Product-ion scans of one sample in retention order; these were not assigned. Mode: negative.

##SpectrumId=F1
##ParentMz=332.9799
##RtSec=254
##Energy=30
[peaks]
59.014,45
96.961,16
113.026,11
131.005,34
132.982,24
156.982,35
173.018,74
174.993,100
208.945,20
212.954,21
217.000,41
217.008,26
232.941,21
240.993,5
241.008,16
254.945,11
258.923,6
260.920,17
270.882,12
272.966,67
272.984,12
296.980,30
314.975,44

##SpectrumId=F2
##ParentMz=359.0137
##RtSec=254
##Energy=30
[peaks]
59.015,29
156.984,5
157.036,6
173.014,23
201.024,30
217.003,100

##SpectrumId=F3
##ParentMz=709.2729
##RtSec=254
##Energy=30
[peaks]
481.216,32
709.282,100

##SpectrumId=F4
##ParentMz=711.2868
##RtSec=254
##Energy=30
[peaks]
152.997,8
171.009,7
483.249,13
709.045,7
711.292,100

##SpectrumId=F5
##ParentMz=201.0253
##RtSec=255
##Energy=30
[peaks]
59.015,100

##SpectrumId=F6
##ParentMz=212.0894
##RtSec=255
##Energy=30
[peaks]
130.085,100

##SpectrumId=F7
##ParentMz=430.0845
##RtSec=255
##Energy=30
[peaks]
59.016,10
61.987,5
130.084,4
130.091,20
216.999,26
217.022,13
226.032,10
272.098,29
288.072,100
394.059,22

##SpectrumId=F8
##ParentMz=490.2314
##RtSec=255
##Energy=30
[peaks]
130.080,3
241.117,4
258.144,15
315.108,4
315.122,21
446.202,100
446.230,10

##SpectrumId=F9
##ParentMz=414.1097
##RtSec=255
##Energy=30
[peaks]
59.013,7
61.989,7
130.089,55
272.100,100

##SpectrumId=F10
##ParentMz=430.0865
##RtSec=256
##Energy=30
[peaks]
130.086,27
201.019,22
212.071,7
217.005,32
243.023,12
272.088,8
272.099,10
288.072,100

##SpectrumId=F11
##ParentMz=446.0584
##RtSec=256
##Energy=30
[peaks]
130.087,46
201.094,12
216.993,8
217.007,6
261.126,5
287.156,15
288.076,100
342.968,5

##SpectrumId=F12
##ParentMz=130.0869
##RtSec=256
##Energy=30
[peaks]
130.094,100

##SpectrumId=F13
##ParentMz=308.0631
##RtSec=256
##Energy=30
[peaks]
158.957,100

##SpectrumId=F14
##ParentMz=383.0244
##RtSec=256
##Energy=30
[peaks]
59.014,3
59.022,8
130.091,15
159.014,100
201.025,19
213.125,5
224.993,10
241.006,23
256.984,5
262.963,11
301.031,6

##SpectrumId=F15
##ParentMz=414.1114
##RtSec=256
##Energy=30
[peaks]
59.013,10
59.019,10
61.992,18
130.082,41
212.077,26
272.079,22
272.104,100

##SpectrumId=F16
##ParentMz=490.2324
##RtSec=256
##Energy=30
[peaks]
126.017,9
130.082,6
187.053,7
205.057,4
315.112,7
446.208,100
446.270,9

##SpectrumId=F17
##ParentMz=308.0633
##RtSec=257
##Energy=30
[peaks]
61.990,100
158.955,16
176.974,51
230.029,77

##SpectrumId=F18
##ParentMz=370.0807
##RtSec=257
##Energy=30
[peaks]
59.022,11
130.087,59
288.071,100
288.089,12

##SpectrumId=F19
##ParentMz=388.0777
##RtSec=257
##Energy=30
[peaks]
59.015,34
130.083,17
130.091,11
212.079,86
230.946,38
256.970,8
256.991,51
284.978,100
299.010,17
352.057,37

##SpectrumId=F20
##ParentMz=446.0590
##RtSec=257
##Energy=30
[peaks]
59.012,2
130.089,7
288.072,100
296.957,12

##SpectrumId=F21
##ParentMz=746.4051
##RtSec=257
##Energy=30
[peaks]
405.280,4
746.410,100

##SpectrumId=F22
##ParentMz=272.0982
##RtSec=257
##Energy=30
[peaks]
59.017,11
61.990,6
130.089,100
212.080,11

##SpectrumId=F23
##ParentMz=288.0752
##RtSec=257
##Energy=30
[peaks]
59.013,3
61.985,2
130.089,100
226.038,15

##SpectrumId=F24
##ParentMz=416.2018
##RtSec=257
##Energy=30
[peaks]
59.011,16
61.988,8
125.075,14
130.086,40
143.082,9
144.104,9
169.103,10
184.101,10
187.075,62
198.065,4
203.019,18
218.015,19
272.102,19
274.096,13
372.163,39
372.180,100

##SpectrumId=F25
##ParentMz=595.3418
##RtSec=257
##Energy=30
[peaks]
412.261,10
595.342,100

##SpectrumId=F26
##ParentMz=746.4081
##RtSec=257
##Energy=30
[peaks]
130.091,5
405.276,6
746.402,100

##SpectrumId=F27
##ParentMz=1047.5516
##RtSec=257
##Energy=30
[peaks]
1032.895,100
1033.248,25

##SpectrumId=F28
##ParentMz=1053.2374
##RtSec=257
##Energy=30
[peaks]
1028.559,20
1038.227,36
1038.550,48
1038.590,36
1038.894,71
1053.238,100

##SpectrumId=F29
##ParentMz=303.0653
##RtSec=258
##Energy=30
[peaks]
59.013,89
80.915,6
159.016,100
161.012,84

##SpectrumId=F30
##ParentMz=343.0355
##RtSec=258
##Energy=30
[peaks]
59.015,24
157.034,16
201.027,100

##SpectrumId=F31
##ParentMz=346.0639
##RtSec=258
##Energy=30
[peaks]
59.014,100
61.988,13
203.026,93
214.982,48

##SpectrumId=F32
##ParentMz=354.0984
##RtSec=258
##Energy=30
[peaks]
130.088,100
196.917,51

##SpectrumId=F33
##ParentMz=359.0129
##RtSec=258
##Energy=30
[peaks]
59.013,25
130.087,2
156.983,3
157.038,4
173.013,13
201.027,32
217.003,100

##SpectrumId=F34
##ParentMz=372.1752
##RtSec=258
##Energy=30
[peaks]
59.021,8
130.049,19
130.084,19
139.084,13
141.065,6
143.084,19
184.099,7
187.073,100
202.105,62
212.071,16
214.115,16
372.171,42

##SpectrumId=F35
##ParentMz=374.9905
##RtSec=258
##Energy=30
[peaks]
59.014,14
156.986,12
173.009,18
217.002,100
314.919,9
338.966,7

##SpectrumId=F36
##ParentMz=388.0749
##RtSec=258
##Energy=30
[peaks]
130.082,61
212.075,78
282.051,36
284.977,100

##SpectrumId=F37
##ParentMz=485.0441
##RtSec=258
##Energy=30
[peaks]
186.122,14
201.025,100
266.153,8
343.033,9

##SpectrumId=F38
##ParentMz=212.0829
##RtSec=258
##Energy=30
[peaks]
59.013,3
59.019,11
76.973,42
94.983,32
130.088,100

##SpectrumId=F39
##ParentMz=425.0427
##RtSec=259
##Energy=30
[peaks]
59.015,4
201.023,100

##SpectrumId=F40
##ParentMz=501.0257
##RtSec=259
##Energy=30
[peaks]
201.026,28
217.001,100
288.068,15
359.010,30
359.147,7
359.155,5
400.992,5

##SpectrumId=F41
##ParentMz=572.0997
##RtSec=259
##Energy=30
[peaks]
272.094,44
430.092,100
485.279,24

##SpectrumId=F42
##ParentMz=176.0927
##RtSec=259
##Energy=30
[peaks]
59.014,100

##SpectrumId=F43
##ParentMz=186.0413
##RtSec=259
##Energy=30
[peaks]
80.051,100

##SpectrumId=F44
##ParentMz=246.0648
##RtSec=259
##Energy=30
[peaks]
86.021,100

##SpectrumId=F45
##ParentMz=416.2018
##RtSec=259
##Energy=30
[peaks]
130.088,33
187.070,100
372.167,38
372.179,75

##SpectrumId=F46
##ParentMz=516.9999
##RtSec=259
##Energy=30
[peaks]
216.999,100

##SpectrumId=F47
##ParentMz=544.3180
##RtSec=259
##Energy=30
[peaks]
130.085,8
189.067,3
189.078,3
371.271,12
500.311,7
544.313,100

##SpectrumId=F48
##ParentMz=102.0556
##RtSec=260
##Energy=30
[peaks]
42.000,100

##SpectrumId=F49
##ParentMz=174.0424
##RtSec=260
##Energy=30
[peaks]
174.042,100

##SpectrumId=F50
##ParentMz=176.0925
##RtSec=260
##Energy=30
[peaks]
59.015,100

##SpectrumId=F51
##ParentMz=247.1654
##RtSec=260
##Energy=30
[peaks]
130.088,100

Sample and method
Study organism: Galaxea fascicularis, Clavularia inflata
Mass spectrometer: ABI Sciex 6600 TripleTOF
This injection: method: HILIC, negative mode; material: whole coral holobiont; treatment: control (27 °C); time: 72 h; chromatography: HILIC; ACQUITY UPLC BEH Amide (100 x 2.1mm,1.7um)
Study: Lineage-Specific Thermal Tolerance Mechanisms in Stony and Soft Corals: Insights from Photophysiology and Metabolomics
